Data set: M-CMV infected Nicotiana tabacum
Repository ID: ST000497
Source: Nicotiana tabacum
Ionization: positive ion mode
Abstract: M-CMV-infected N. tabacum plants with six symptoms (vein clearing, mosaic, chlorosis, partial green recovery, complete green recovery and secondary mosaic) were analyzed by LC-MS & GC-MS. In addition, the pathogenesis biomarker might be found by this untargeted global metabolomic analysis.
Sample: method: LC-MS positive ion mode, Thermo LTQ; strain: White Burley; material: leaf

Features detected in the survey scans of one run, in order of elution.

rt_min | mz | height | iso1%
5.28 | 354.5 | 2.6e4 | -
5.28 | 738.1 | 1.6e4 | -
5.28 | 840.4 | 1.5e4 | -
5.28 | 192.3 | 1.3e4 | -
5.29 | 643.4 | 2.0e4 | -
5.29 | 491.5 | 1.9e4 | -
5.29 | 536.4 | 1.4e4 | -
5.30 | 343.2 | 4.7e4 | -
5.30 | 706.0 | 3.0e4 | -
5.30 | 680.1 | 2.0e4 | -
5.30 | 906.8 | 1.9e4 | -
5.30 | 389.4 | 1.9e4 | -
5.30 | 977.0 | 1.7e4 | -
5.30 | 334.3 | 4.2e4 | -
5.30 | 269.3 | 2.5e4 | -
5.30 | 638.5 | 1.7e4 | -
5.30 | 883.5 | 1.4e4 | -
5.30 | 647.7 | 1.4e4 | -
5.31 | 255.3 | 7.4e4 | -
5.31 | 743.5 | 4.5e4 | 29
5.31 | 327.4 | 2.9e4 | -
5.31 | 256.4 | 2.6e4 | -
5.31 | 267.2 | 1.6e4 | -
5.32 | 312.2 | 3.3e4 | -
5.32 | 277.3 | 3.3e4 | -
5.32 | 879.5 | 3.3e4 | -
5.32 | 600.9 | 2.3e4 | -
5.32 | 618.7 | 1.9e4 | -
5.32 | 284.4 | 1.8e4 | -
5.32 | 787.7 | 1.4e4 | -
5.32 | 617.2 | 1.3e4 | -
5.32 | 330.2 | 4.8e4 | -
5.32 | 292.5 | 2.8e4 | -
5.32 | 594.4 | 2.8e4 | -
5.32 | 613.3 | 2.5e4 | -
5.32 | 440.9 | 1.6e4 | -
5.32 | 601.2 | 1.6e4 | -
5.32 | 919.1 | 1.3e4 | -
5.33 | 996.6 | 1.5e4 | -
5.34 | 329.4 | 7.2e4 | -
5.34 | 903.1 | 2.5e4 | -
5.34 | 959.0 | 2.3e4 | 86
5.34 | 792.7 | 2.3e4 | -
5.34 | 631.9 | 2.3e4 | -
5.34 | 310.2 | 2.1e4 | -
5.34 | 998.2 | 1.4e4 | -
5.35 | 293.4 | 4.9e4 | -
5.35 | 522.8 | 2.7e4 | -
5.35 | 552.2 | 1.6e4 | -
5.35 | 609.6 | 1.5e4 | -
5.35 | 618.3 | 2.5e4 | -
5.35 | 261.3 | 1.4e4 | -
5.35 | 925.8 | 1.3e4 | -
5.36 | 274.3 | 2.2e4 | -
5.36 | 276.2 | 1.9e4 | -
5.36 | 775.9 | 1.4e4 | -
5.37 | 937.2 | 2.4e4 | -
5.37 | 767.6 | 1.7e4 | -
5.37 | 683.8 | 1.4e4 | -
5.38 | 960.5 | 3.7e4 | 66
5.38 | 888.5 | 2.8e4 | -
5.38 | 243.3 | 1.3e4 | -
5.38 | 681.4 | 5.2e4 | -
5.38 | 931.7 | 4.3e4 | -
5.38 | 909.1 | 2.9e4 | -
5.38 | 309.5 | 2.7e4 | -
5.38 | 390.4 | 2.2e4 | -
5.38 | 351.7 | 2.1e4 | -
5.38 | 409.4 | 2.0e4 | -
5.38 | 395.4 | 2.0e4 | -
5.38 | 665.2 | 1.7e4 | -
5.38 | 892.2 | 1.6e4 | -
5.38 | 394.5 | 1.5e4 | -
5.38 | 264.3 | 1.4e4 | -
5.38 | 423.3 | 1.4e4 | -
5.39 | 932.6 | 7.3e4 | -
5.39 | 682.2 | 6.4e4 | -
5.39 | 386.1 | 5.0e4 | -
5.39 | 767.2 | 3.9e4 | 53
5.39 | 638.8 | 2.3e4 | -
5.39 | 225.2 | 2.0e4 | -
5.39 | 705.6 | 1.9e4 | -
5.39 | 928.2 | 1.8e4 | -
5.39 | 824.8 | 1.7e4 | 82
5.39 | 892.8 | 1.5e4 | 82
5.39 | 957.7 | 1.4e4 | -
5.39 | 764.0 | 1.4e4 | -
5.40 | 888.9 | 2.0e4 | -
5.40 | 241.3 | 1.5e4 | -
5.40 | 719.5 | 1.3e4 | -
5.41 | 880.3 | 6.3e4 | 58
5.41 | 909.8 | 5.8e4 | -
5.41 | 885.8 | 5.1e4 | 68
5.41 | 419.6 | 3.5e4 | -
5.41 | 179.3 | 2.8e4 | -
5.41 | 992.7 | 2.5e4 | -
5.41 | 941.8 | 1.9e4 | -
5.41 | 651.8 | 1.5e4 | -
5.41 | 300.2 | 7.1e4 | -
5.41 | 788.4 | 5.7e4 | 54
5.41 | 934.5 | 5.4e4 | -
5.41 | 576.7 | 5.2e4 | -
5.41 | 960.3 | 3.8e4 | -
5.41 | 852.3 | 3.6e4 | -
5.41 | 231.3 | 3.4e4 | -
5.41 | 883.6 | 3.3e4 | -
5.41 | 206.2 | 2.7e4 | -
5.41 | 859.7 | 2.5e4 | -
5.41 | 999.5 | 2.4e4 | -
5.41 | 901.6 | 2.3e4 | -
5.41 | 878.1 | 2.2e4 | -
5.41 | 385.4 | 1.9e4 | -
5.41 | 465.0 | 1.6e4 | -
5.41 | 833.8 | 1.6e4 | -
5.41 | 718.0 | 1.5e4 | -
5.41 | 651.0 | 1.4e4 | -
5.41 | 610.5 | 1.3e4 | -
5.42 | 634.5 | 7.3e4 | -
5.42 | 322.3 | 4.9e4 | -
5.42 | 888.1 | 4.0e4 | -
5.42 | 398.2 | 2.6e4 | -
5.42 | 860.7 | 2.5e4 | -
5.42 | 813.5 | 1.7e4 | -
5.42 | 640.0 | 1.4e4 | -
5.43 | 601.0 | 3.3e4 | -
5.43 | 752.6 | 3.0e4 | -
5.43 | 913.5 | 2.6e4 | -
5.43 | 861.8 | 2.5e4 | -
5.43 | 836.8 | 2.0e4 | 84
5.43 | 713.8 | 1.7e4 | -
5.43 | 389.4 | 1.3e4 | -
5.43 | 620.6 | 5.3e4 | -
5.43 | 708.6 | 3.2e4 | 56
5.43 | 313.5 | 2.9e4 | -
5.43 | 535.8 | 1.4e4 | -
5.44 | 532.3 | 7.1e4 | 39
5.44 | 895.6 | 2.2e4 | -
5.44 | 925.2 | 2.0e4 | -
5.44 | 617.8 | 1.5e4 | -
5.44 | 444.2 | 1.4e4 | -
5.44 | 684.6 | 1.4e4 | -
5.45 | 531.7 | 1.4e4 | -
5.46 | 314.2 | 7.1e4 | -
5.46 | 319.3 | 5.2e4 | -
5.46 | 852.0 | 3.1e4 | -
5.46 | 105.1 | 3.1e4 | -
5.46 | 348.3 | 2.5e4 | -
5.46 | 882.7 | 2.5e4 | -
5.46 | 353.5 | 1.7e4 | -
5.46 | 696.3 | 4.6e4 | -
5.46 | 668.1 | 2.6e4 | -
5.46 | 518.6 | 1.8e4 | -
5.46 | 711.9 | 1.5e4 | -
5.46 | 563.7 | 1.3e4 | -
5.46 | 704.6 | 1.3e4 | -
5.47 | 927.9 | 2.4e4 | -
5.47 | 188.1 | 1.4e4 | -
5.48 | 993.1 | 5.2e4 | -
5.48 | 321.4 | 5.0e4 | -
5.48 | 299.3 | 4.9e4 | -
5.48 | 627.5 | 4.3e4 | -
5.48 | 287.3 | 2.9e4 | -
5.48 | 986.6 | 2.2e4 | -
5.48 | 322.4 | 6.0e4 | -
5.48 | 629.5 | 5.2e4 | 55
5.48 | 936.5 | 4.8e4 | -
5.48 | 233.3 | 2.7e4 | -
5.48 | 911.6 | 2.4e4 | -
5.48 | 231.3 | 2.3e4 | -
5.48 | 987.7 | 2.2e4 | -
5.48 | 600.1 | 2.0e4 | -
5.48 | 624.7 | 1.9e4 | -
5.48 | 952.6 | 1.9e4 | -
5.48 | 866.7 | 1.9e4 | -
5.48 | 558.3 | 1.8e4 | -
5.48 | 991.4 | 1.8e4 | -
5.48 | 983.5 | 1.7e4 | -
5.48 | 921.1 | 1.6e4 | -
5.48 | 920.0 | 1.6e4 | -
5.48 | 973.1 | 1.5e4 | -
5.48 | 245.3 | 1.3e4 | -
5.49 | 993.8 | 5.8e4 | 48
5.49 | 302.3 | 4.7e4 | -
5.49 | 935.5 | 4.4e4 | -
5.49 | 680.8 | 4.2e4 | -
5.49 | 695.9 | 2.8e4 | -
5.49 | 793.6 | 2.5e4 | -
5.49 | 397.4 | 2.0e4 | -
5.49 | 615.7 | 2.0e4 | -
5.49 | 215.3 | 1.7e4 | -
5.49 | 978.9 | 1.5e4 | -
5.49 | 955.7 | 1.5e4 | -
5.50 | 663.3 | 5.5e4 | -
5.50 | 958.3 | 2.2e4 | 85
5.50 | 619.5 | 2.1e4 | -
5.50 | 283.3 | 1.9e4 | -
5.50 | 839.8 | 1.6e4 | -
5.50 | 845.8 | 1.6e4 | -
5.50 | 122.3 | 1.5e4 | -
5.50 | 618.4 | 1.4e4 | -
